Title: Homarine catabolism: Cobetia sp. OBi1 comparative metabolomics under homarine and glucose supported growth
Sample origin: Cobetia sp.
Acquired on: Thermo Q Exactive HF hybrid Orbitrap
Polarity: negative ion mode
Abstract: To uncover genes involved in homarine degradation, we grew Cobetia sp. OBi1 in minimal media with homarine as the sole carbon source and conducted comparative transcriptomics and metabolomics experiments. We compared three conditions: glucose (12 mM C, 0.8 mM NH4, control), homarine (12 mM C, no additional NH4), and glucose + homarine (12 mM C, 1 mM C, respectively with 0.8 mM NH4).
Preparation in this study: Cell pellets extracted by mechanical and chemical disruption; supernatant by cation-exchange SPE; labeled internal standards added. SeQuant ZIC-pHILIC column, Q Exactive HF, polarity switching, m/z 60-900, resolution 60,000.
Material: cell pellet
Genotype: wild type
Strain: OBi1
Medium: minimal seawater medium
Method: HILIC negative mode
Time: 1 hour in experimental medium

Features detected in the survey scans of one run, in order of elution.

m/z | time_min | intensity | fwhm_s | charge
131.035 | 3.48 | 2.2e5 | 5 | -
163.062 | 3.48 | 2.1e5 | 15 | -
134.035 | 3.48 | 1.9e5 | 6 | -
159.067 | 3.48 | 1.7e5 | 17 | -
186.078 | 3.48 | 1.6e5 | 11 | -
93.008 | 3.48 | 1.3e5 | 5 | -
90.009 | 3.48 | 1.3e5 | 6 | -
138.066 | 3.48 | 1.3e5 | 7 | -
173.083 | 3.48 | 1.1e5 | 5 | -
144.056 | 3.48 | 1.0e5 | 6 | -
65.997 | 3.48 | 9.5e4 | 15 | -
189.078 | 3.48 | 9.4e4 | 5 | -
198.078 | 3.48 | 8.6e4 | 4 | -
200.094 | 3.48 | 7.9e4 | 7 | -
119.060 | 3.48 | 7.8e4 | 6 | -
185.083 | 3.48 | 5.8e4 | 6 | -
120.019 | 3.48 | 5.1e4 | 7 | -
133.040 | 3.48 | 5.1e4 | 5 | -
146.035 | 3.48 | 4.6e4 | 19 | -
216.089 | 3.48 | 4.6e4 | 20 | -
152.046 | 3.48 | 4.3e4 | 22 | -
227.290 | 3.48 | 3.7e4 | 41 | -
357.062 | 3.48 | 3.6e4 | 19 | -
174.067 | 3.48 | 3.0e4 | 9 | -
110.975 | 3.50 | 1.7e5 | 15 | -
233.924 | 3.50 | 3.5e4 | 49 | -
82.029 | 3.51 | 2.1e5 | 7 | -
61.001 | 3.51 | 1.8e5 | 7 | -
69.008 | 3.51 | 7.2e4 | 5 | -
84.019 | 3.51 | 6.9e4 | 6 | -
98.035 | 3.51 | 3.7e4 | 7 | -
139.050 | 3.53 | 4.3e4 | 13 | -
168.066 | 3.55 | 4.7e4 | 15 | -
158.045 | 3.58 | 1.4e5 | 23 | -
114.055 | 3.58 | 3.1e4 | 22 | -
61.009 | 3.58 | 2.6e4 | 10 | -
136.051 | 3.60 | 2.2e5 | 15 | -
133.051 | 3.60 | 2.2e5 | 8 | -
131.036 | 3.60 | 1.7e5 | 7 | -
147.067 | 3.60 | 1.6e5 | 9 | -
